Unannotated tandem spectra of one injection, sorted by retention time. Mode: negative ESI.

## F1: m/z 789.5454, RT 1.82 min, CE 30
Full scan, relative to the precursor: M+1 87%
[61.989,100]
[707.499,7]
[729.562,14]
[757.534,9]
[762.521,8]
[789.548,42]

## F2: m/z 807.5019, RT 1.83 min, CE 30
[61.992,9]
[89.026,5]
[722.510,29]
[757.563,15]
[769.582,38]
[789.543,30]
[807.493,100]

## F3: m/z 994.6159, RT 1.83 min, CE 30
[61.989,100]
[201.028,18]
[275.204,6]
[276.203,4]
[301.229,8]
[379.115,4]
[397.141,8]
[399.119,4]
[632.331,14]
[655.320,11]
[655.341,11]
[657.315,7]
[657.365,14]
[658.348,14]
[674.361,25]
[676.348,11]
[681.352,5]
[796.636,14]
[808.623,8]
[810.624,12]
[912.610,8]
[920.567,11]
[934.521,32]
[934.562,69]
[934.596,9]
[994.611,7]

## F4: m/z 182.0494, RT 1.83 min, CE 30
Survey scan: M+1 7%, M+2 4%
[96.962,100]

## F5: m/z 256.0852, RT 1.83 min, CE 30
[59.014,50]
[75.011,7]
[79.958,9]
[93.973,7]
[96.960,100]
[182.047,52]

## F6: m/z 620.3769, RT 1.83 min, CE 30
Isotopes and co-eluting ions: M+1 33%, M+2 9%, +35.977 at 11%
[59.017,9]
[61.991,6]
[201.146,30]
[218.105,22]
[236.112,15]
[283.243,41]
[327.228,100]
[546.335,52]
[546.359,23]
[561.331,6]
[593.341,12]
[593.371,63]
[620.381,12]

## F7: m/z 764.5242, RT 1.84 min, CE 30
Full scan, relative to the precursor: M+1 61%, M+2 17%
[303.223,2]
[317.215,3]
[331.269,1]
[682.506,5]
[690.496,9]
[726.552,27]
[726.593,1]
[728.558,13]
[762.527,11]
[764.525,100]

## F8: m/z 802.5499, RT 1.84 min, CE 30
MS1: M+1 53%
[728.544,5]
[728.572,6]
[750.541,8]
[752.557,100]

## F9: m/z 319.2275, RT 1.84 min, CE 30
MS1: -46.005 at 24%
[59.015,23]
[61.991,18]
[157.124,50]
[319.232,100]

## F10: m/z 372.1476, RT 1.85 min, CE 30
[61.990,21]
[70.031,100]
[87.004,6]
[87.012,12]
[101.009,7]
[120.010,7]
[148.005,69]
[217.010,49]
[319.228,24]

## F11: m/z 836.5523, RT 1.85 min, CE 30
[724.509,5]
[726.538,5]
[726.564,17]
[754.550,9]
[754.586,11]
[762.515,17]
[762.540,8]
[776.557,100]
[784.565,6]
[798.607,23]
[836.560,23]

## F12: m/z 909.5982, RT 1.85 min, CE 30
[141.015,31]
[142.016,7]
[143.037,7]
[143.992,5]
[253.213,22]
[275.198,17]
[379.120,17]
[397.133,19]
[519.286,4]
[633.336,25]
[651.368,19]
[655.316,17]
[655.339,9]
[720.499,81]
[720.538,5]
[722.512,5]
[723.508,5]
[746.478,11]
[751.556,22]
[782.620,100]
[805.545,18]
[810.673,6]
[835.604,14]
[909.608,42]

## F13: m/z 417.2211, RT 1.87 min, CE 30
[59.013,15]
[61.989,15]
[83.011,7]
[97.026,6]
[143.072,9]
[218.168,6]
[255.227,100]
[273.221,61]
[317.204,10]
[317.222,15]
[335.215,28]
[339.199,10]
[357.189,20]
[399.208,26]

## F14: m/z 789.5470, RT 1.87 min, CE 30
[61.989,100]
[729.548,6]
[780.591,8]
[789.546,37]

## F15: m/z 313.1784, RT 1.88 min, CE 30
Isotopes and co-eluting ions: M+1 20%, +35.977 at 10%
[91.024,100]

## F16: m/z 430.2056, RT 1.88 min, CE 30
[61.990,100]
[368.304,19]
[412.303,10]

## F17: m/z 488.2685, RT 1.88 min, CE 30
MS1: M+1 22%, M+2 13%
[61.988,7]
[184.075,7]
[273.222,90]
[291.235,10]
[299.194,19]
[308.194,8]
[317.208,36]
[317.224,8]
[335.222,100]

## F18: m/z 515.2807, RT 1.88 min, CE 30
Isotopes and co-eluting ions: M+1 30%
[273.225,60]
[299.201,8]
[317.214,56]
[335.222,100]
[433.193,6]

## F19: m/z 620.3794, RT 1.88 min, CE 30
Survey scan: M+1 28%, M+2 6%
[61.991,4]
[201.153,4]
[283.239,25]
[327.236,100]
[546.328,17]
[546.351,43]
[546.381,7]
[593.351,31]
[620.383,28]

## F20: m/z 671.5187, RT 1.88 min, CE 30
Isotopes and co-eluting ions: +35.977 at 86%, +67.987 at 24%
[335.223,59]
[415.138,66]
[535.177,37]
[614.438,90]
[614.453,100]
[669.348,63]

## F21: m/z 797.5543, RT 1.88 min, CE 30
[84.009,7]
[532.469,7]
[616.578,4]
[617.566,9]
[635.568,6]
[712.541,100]
[723.518,11]
[737.518,19]
[797.554,15]

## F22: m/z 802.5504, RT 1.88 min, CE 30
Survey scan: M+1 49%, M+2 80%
[728.556,10]
[750.541,9]
[752.564,100]
[802.562,9]

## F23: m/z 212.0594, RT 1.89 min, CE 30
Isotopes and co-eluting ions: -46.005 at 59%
[59.015,100]
[79.957,34]
[138.022,22]

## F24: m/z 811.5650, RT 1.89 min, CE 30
[726.552,100]
[751.557,9]

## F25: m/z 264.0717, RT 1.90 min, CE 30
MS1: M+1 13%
[40.020,100]
[84.009,45]

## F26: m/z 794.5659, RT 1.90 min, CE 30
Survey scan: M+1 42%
[331.263,8]
[480.313,2]
[614.533,1]
[632.546,2]
[712.550,3]
[726.546,5]
[730.962,7]
[734.520,13]
[744.558,1]
[762.495,2]
[762.527,5]
[762.548,1]
[794.563,100]

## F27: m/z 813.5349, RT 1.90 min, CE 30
[61.990,5]
[276.206,5]
[303.229,5]
[727.552,15]
[727.576,5]
[728.557,96]
[738.516,5]
[739.476,6]
[739.511,63]
[750.540,5]
[752.555,60]
[752.577,20]
[753.564,100]
[786.541,25]

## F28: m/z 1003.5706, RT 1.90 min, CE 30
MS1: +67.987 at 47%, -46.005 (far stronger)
[179.052,5]
[235.089,14]
[237.003,6]
[275.202,28]
[287.207,6]
[301.218,25]
[397.115,11]
[397.138,7]
[655.310,14]
[655.332,18]
[673.354,21]
[681.336,33]
[681.347,9]
[699.361,19]
[728.542,24]
[753.574,30]
[813.522,15]
[943.546,66]
[943.573,28]
[957.557,100]

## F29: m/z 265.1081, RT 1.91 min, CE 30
[40.022,6]
[84.008,7]
[85.013,6]
[96.960,100]

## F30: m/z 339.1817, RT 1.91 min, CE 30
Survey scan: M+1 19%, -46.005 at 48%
[40.020,17]
[41.005,25]
[57.976,10]
[59.015,61]
[71.016,22]
[75.011,74]
[95.050,26]
[119.086,14]
[139.039,46]
[159.039,33]
[161.099,100]
[163.116,50]

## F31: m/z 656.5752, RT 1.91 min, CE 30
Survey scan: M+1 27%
[59.015,34]
[59.026,5]
[577.237,100]

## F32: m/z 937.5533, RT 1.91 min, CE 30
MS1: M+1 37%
[141.017,1]
[142.016,1]
[170.008,1]
[170.999,1]
[713.511,2]
[764.560,3]
[794.544,1]
[794.572,6]
[903.508,4]
[903.551,15]
[937.559,100]

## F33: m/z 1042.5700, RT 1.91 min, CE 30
[84.008,30]
[275.200,17]
[301.215,35]
[379.122,7]
[397.132,40]
[415.136,14]
[655.312,22]
[655.342,13]
[681.362,57]
[699.361,18]
[699.386,5]
[700.355,14]
[937.541,37]
[957.553,100]
[957.607,5]
[982.538,49]
[1042.558,25]

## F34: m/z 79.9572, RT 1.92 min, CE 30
[79.958,100]

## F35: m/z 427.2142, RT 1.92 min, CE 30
[59.014,27]
[59.019,6]
[79.954,7]
[79.958,31]
[80.965,16]
[163.147,25]
[183.105,26]
[197.120,11]
[205.126,11]
[213.118,34]
[231.098,24]
[231.108,100]
[283.259,29]
[329.244,14]
[337.013,28]
[347.255,14]
[383.312,30]
[409.279,23]
[427.213,76]

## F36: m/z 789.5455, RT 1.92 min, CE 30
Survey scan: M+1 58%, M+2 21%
[61.988,100]
[712.542,9]
[726.566,5]
[729.564,12]
[753.545,4]
[789.538,44]

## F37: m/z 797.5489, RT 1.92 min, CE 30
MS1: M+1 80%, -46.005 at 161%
[532.467,5]
[712.535,100]

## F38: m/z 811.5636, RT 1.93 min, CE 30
[726.553,100]
[751.557,6]

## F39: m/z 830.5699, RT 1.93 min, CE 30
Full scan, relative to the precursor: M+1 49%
[61.988,5]
[103.003,11]
[726.558,34]
[755.566,4]
[756.588,100]
[780.592,11]

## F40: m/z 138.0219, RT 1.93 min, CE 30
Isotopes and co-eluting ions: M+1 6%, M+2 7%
[79.959,100]
[108.026,8]

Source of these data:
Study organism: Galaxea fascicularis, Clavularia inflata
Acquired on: ABI Sciex 6600 TripleTOF
Method: HILIC, negative mode
Time: 72 h
Treatment: heat stress (33 °C)
Material: whole coral holobiont
Run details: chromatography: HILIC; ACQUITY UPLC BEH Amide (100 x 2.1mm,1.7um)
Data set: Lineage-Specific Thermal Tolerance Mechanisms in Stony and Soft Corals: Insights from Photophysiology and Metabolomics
